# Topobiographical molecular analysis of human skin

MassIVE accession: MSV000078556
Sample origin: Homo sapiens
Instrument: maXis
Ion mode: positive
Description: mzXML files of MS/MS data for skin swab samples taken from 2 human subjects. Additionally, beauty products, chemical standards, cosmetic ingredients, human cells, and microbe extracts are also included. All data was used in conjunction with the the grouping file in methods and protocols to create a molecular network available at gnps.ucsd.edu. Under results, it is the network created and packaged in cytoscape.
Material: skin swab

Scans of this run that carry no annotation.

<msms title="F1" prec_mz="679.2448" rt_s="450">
<masses>365.134 337.104 366.139 338.107 677.456 367.144 453.331 457.350 676.409 677.565</masses>
<heights>1000 618 255 183 104 100 49 49 46 44</heights>
</msms>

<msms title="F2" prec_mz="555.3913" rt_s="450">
<masses>309.278 555.399 546.883 310.279 547.385 547.879 313.271 539.390 296.209 301.171</masses>
<heights>1000 974 433 154 117 115 110 99 97 97</heights>
</msms>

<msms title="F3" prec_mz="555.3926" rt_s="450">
<masses>555.398 309.278 546.882 310.282 553.376 547.389 211.133 163.115 547.893 549.856</masses>
<heights>1000 649 240 181 116 105 102 100 95 95</heights>
</msms>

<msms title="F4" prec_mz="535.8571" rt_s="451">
<masses>309.278 533.380 533.885 524.869 310.280 525.371 527.346 337.104 528.354 527.848</masses>
<heights>1000 491 461 390 242 211 208 146 126 118</heights>
</msms>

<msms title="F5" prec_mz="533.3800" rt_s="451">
<masses>533.384 309.279 524.869 310.283 531.359 527.346 525.372 525.874 133.085 452.392</masses>
<heights>1000 943 502 376 255 248 150 112 100 83</heights>
</msms>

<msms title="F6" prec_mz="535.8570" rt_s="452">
<masses>309.277 535.861 533.384 533.884 524.871 310.280 527.345 133.087 525.874 311.256</masses>
<heights>1000 643 483 354 277 177 163 114 97 86</heights>
</msms>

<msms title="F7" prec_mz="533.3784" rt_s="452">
<masses>309.279 533.385 524.870 525.377 310.280 531.359 527.350 313.274 141.114 514.386</masses>
<heights>1000 684 348 281 260 225 132 123 114 114</heights>
</msms>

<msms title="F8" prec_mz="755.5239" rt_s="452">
<masses>283.263 755.527 365.135 133.086 284.264 366.138 753.484 751.451 337.116 752.489</masses>
<heights>1000 546 492 431 381 192 181 161 131 112</heights>
</msms>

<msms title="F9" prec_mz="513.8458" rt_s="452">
<masses>309.277 513.848 511.365 310.280 505.332 511.869 502.857 503.856 503.364 133.085</masses>
<heights>1000 749 625 322 315 223 213 175 170 155</heights>
</msms>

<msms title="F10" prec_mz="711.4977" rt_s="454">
<masses>365.133 711.507 366.137 367.141 283.261 695.483 133.085 589.431 703.487 708.470</masses>
<heights>1000 913 816 395 187 160 148 135 123 111</heights>
</msms>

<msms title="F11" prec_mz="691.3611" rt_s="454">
<masses>691.367 689.492 571.419 177.110 680.978 683.960 683.450 221.132 681.469 573.426</masses>
<heights>1000 306 235 108 107 86 85 77 74 66</heights>
</msms>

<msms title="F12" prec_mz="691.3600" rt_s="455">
<masses>691.366 571.418 689.495 572.420 681.483 587.420 177.110 337.099 527.393 364.288</masses>
<heights>1000 258 232 101 90 80 64 62 61 57</heights>
</msms>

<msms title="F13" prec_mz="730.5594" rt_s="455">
<masses>633.454 634.455 730.554 415.229 635.448 491.328 260.239 125.095 615.442 337.108</masses>
<heights>1000 283 179 141 111 109 91 88 88 84</heights>
</msms>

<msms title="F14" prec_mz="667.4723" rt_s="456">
<masses>667.479 589.425 133.085 365.138 584.470 585.480 590.433 127.146 665.434 325.196</masses>
<heights>1000 383 155 150 135 133 119 109 104 82</heights>
</msms>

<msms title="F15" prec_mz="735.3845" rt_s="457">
<masses>735.393 615.445 616.448 365.138 379.319 117.092 635.445 337.108 391.284 733.441</masses>
<heights>1000 458 141 123 89 73 73 65 62 61</heights>
</msms>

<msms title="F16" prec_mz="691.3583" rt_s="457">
<masses>691.368 571.421 337.102 177.107 689.465 227.124 413.293 365.137 405.326 572.420</masses>
<heights>1000 398 240 142 120 107 107 104 104 100</heights>
</msms>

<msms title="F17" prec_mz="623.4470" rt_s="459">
<masses>623.450 614.932 184.072 621.402 615.451 133.085 243.177 279.226 209.154 293.207</masses>
<heights>1000 217 198 194 136 114 91 83 81 81</heights>
</msms>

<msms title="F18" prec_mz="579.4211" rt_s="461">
<masses>579.426 570.913 571.416 573.388 571.928 333.189 133.084 102.067 221.141 183.148</masses>
<heights>1000 293 283 113 102 95 91 77 67 55</heights>
</msms>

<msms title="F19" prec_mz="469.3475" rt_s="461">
<masses>469.350 450.386 213.112 449.384 175.098 157.083 240.148 239.237 177.111 239.149</masses>
<heights>1000 135 109 96 95 74 73 72 52 52</heights>
</msms>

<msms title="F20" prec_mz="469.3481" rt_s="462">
<masses>469.350 449.381 239.148 450.384 213.114 425.341 343.322 239.239 133.085 211.238</masses>
<heights>1000 315 189 165 153 84 77 71 67 67</heights>
</msms>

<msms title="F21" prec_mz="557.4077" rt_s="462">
<masses>557.411 548.901 549.404 133.086 551.375 549.897 313.273 371.101 195.123 102.067</masses>
<heights>1000 330 225 201 150 97 94 90 78 75</heights>
</msms>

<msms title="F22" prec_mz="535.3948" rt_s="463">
<masses>535.399 526.883 527.388 133.086 529.364 493.325 527.886 529.860 177.115 494.334</masses>
<heights>1000 394 170 117 105 76 76 64 55 53</heights>
</msms>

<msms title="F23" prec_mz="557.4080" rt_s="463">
<masses>557.410 548.900 549.397 539.379 223.064 313.268 227.165 133.083 530.356 301.164</masses>
<heights>1000 294 208 196 170 166 155 151 140 136</heights>
</msms>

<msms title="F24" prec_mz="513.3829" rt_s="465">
<masses>513.385 504.872 505.373 507.349 133.085 481.352 505.876 243.120 177.111 231.121</masses>
<heights>1000 847 356 294 253 214 178 139 101 99</heights>
</msms>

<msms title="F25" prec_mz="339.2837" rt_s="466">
<masses>337.104 339.287 105.033 163.076 310.846 200.006 99.070 191.187 195.172 213.039</masses>
<heights>1000 745 37 34 26 25 24 23 22 22</heights>
</msms>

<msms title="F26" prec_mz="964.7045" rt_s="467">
<masses>964.711 961.640 962.629 575.378 655.426 317.208 435.203 579.386 699.401 142.996</masses>
<heights>1000 134 95 84 84 71 65 65 65 63</heights>
</msms>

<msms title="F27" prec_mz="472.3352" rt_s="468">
<masses>463.325 472.337 463.826 460.843 469.366 461.349 464.327 470.368 309.277 469.859</masses>
<heights>1000 838 781 581 568 437 362 358 336 271</heights>
</msms>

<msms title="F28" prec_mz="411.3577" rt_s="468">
<masses>411.360 396.417 395.368 239.239 227.195 185.133 149.138 255.210 95.084 121.103</masses>
<heights>1000 145 121 104 78 68 55 55 53 53</heights>
</msms>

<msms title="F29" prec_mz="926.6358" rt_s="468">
<masses>923.010 922.009 926.645 924.017 677.965 565.972 922.683 924.667 923.693 454.941</masses>
<heights>1000 729 638 359 211 200 200 193 185 177</heights>
</msms>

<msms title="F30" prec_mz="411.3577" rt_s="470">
<masses>411.361 396.416 394.331 265.255 393.347 203.179 91.053 133.097 163.115 141.071</masses>
<heights>1000 181 60 56 51 46 44 44 44 41</heights>
</msms>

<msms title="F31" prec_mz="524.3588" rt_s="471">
<masses>524.362 509.385 245.137 227.127 175.115 195.141 339.286 507.422 313.285 97.069</masses>
<heights>1000 431 325 298 277 245 234 165 160 149</heights>
</msms>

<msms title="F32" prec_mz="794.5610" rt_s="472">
<masses>794.568 790.611 791.622 791.560 365.140 125.096 105.071 790.508 400.487 161.135</masses>
<heights>1000 128 114 75 66 58 48 48 46 45</heights>
</msms>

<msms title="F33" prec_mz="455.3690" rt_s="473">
<masses>455.372 361.330 239.236 265.251 453.336 233.171 141.113 125.096 453.376 127.076</masses>
<heights>1000 286 90 85 75 67 65 59 59 50</heights>
</msms>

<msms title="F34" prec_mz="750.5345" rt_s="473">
<masses>750.540 746.593 747.593 729.556 223.132 269.716 337.100 177.109 421.354 748.500</masses>
<heights>1000 167 124 56 49 48 44 36 35 35</heights>
</msms>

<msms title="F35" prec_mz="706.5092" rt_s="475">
<masses>365.135 706.511 366.139 704.478 367.138 702.566 343.160 309.276 377.321 105.030</masses>
<heights>1000 428 235 97 95 56 53 51 47 44</heights>
</msms>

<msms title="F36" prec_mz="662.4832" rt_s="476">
<masses>662.489 659.533 658.538 660.533 641.507 437.239 642.508 309.279 365.136 643.507</masses>
<heights>1000 136 58 39 35 27 25 21 21 21</heights>
</msms>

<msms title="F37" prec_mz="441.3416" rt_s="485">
<masses>439.351 107.082 217.161 168.088 241.248 288.962 433.777 173.137 228.152 259.196</masses>
<heights>1000 524 413 397 397 381 381 365 365 365</heights>
</msms>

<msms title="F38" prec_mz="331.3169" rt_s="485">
<masses>149.059 107.070 105.034 150.062 127.147 313.274 296.199 313.206 181.122 273.153</masses>
<heights>1000 332 131 109 69 59 50 44 42 42</heights>
</msms>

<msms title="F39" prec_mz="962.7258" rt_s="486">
<masses>962.731 231.192 959.620 575.354 958.614 129.070 355.163 630.374 277.142 945.703</masses>
<heights>1000 184 114 75 75 68 63 63 61 61</heights>
</msms>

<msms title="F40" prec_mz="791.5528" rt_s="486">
<masses>459.321 791.558 365.135 437.335 789.637 789.521 133.084 309.280 460.328 445.340</masses>
<heights>1000 738 297 217 213 196 189 189 185 143</heights>
</msms>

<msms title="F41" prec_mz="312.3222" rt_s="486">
<masses>312.324 149.059 275.209 219.138 310.308 270.278 227.111 192.109 289.189 290.194</masses>
<heights>1000 201 49 40 38 36 33 30 30 30</heights>
</msms>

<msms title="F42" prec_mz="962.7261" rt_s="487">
<masses>962.732 232.194 173.152 756.538 505.357 99.078 945.701 152.915 259.103 145.063</masses>
<heights>1000 72 68 57 55 50 47 45 45 43</heights>
</msms>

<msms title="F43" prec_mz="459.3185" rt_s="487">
<masses>459.324 427.354 265.174 191.105 217.159 99.084 118.088 384.306 119.082 399.363</masses>
<heights>1000 144 72 69 69 67 67 67 64 64</heights>
</msms>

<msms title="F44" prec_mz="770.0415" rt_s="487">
<masses>770.045 459.321 767.535 460.327 337.105 111.114 117.089 253.289 455.347 199.096</masses>
<heights>1000 657 343 319 284 221 201 181 181 177</heights>
</msms>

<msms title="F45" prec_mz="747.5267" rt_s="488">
<masses>747.533 177.113 744.542 117.090 133.083 309.275 231.197 745.481 221.137 745.537</masses>
<heights>1000 105 90 81 78 76 67 65 62 54</heights>
</msms>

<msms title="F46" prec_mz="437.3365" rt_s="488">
<masses>121.064 437.337 149.133 175.152 147.120 143.089 401.351 95.084 149.094 197.137</masses>
<heights>1000 877 857 796 612 592 592 571 571 531</heights>
</msms>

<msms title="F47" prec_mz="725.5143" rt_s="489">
<masses>725.520 133.085 177.111 723.473 723.493 721.329 647.465 333.186 131.076 707.366</masses>
<heights>1000 179 117 98 75 74 67 66 59 53</heights>
</msms>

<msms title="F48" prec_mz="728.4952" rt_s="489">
<masses>726.021 725.520 728.496 726.518 133.085 177.111 144.085 117.090 221.136 405.352</masses>
<heights>1000 697 482 348 117 113 76 66 60 56</heights>
</msms>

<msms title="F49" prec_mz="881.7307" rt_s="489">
<masses>441.372 442.376 878.550 879.592 423.333 443.379 107.088 265.138 691.477 123.118</masses>
<heights>1000 802 162 154 130 130 126 119 111 107</heights>
</msms>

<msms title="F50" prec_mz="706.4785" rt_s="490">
<masses>365.135 704.008 703.505 706.486 366.137 704.508 133.086 367.138 221.137 703.437</masses>
<heights>1000 667 588 414 206 178 68 54 51 51</heights>
</msms>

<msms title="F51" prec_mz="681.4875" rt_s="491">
<masses>681.493 365.135 337.103 366.137 133.086 672.977 338.109 678.429 559.427 603.443</masses>
<heights>1000 949 407 313 127 100 88 87 86 59</heights>
</msms>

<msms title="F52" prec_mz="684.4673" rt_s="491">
<masses>681.995 681.492 684.473 682.496 133.085 603.441 672.981 166.092 673.477 366.132</masses>
<heights>1000 920 639 287 201 110 75 64 64 63</heights>
</msms>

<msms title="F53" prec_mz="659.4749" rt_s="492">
<masses>659.482 133.085 651.465 650.966 467.372 657.474 177.108 109.099 507.400 576.389</masses>
<heights>1000 216 147 107 93 73 52 51 51 48</heights>
</msms>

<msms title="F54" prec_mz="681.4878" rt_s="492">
<masses>365.135 681.493 337.104 366.137 603.444 338.106 679.457 598.494 367.144 604.442</masses>
<heights>1000 746 464 280 161 102 101 79 78 66</heights>
</msms>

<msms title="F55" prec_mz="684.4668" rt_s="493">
<masses>603.442 681.494 684.467 604.450 681.991 559.420 682.488 227.126 177.111 366.137</masses>
<heights>1000 574 512 349 319 177 177 153 131 129</heights>
</msms>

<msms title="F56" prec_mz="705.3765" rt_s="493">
<masses>705.382 365.136 585.434 366.139 586.438 605.446 604.441 163.076 111.043 283.262</masses>
<heights>1000 562 263 132 83 72 57 49 48 48</heights>
</msms>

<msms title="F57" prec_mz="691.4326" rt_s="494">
<masses>691.439 209.078 397.217 415.230 227.128 653.460 689.503 483.367 689.449 105.071</masses>
<heights>1000 96 94 90 81 75 70 61 60 46</heights>
</msms>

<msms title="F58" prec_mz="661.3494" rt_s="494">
<masses>661.356 659.480 541.406 309.278 151.034 542.417 265.099 310.280 453.355 651.974</masses>
<heights>1000 95 82 60 51 51 47 39 38 38</heights>
</msms>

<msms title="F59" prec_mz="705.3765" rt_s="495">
<masses>705.382 365.134 585.431 586.448 604.447 587.441 366.136 605.432 703.459 177.048</masses>
<heights>1000 367 310 88 80 61 48 40 40 38</heights>
</msms>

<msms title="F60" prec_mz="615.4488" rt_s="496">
<masses>615.455 133.086 606.941 607.439 607.952 177.114 427.358 609.417 309.276 612.478</masses>
<heights>1000 166 155 77 65 61 35 34 31 30</heights>
</msms>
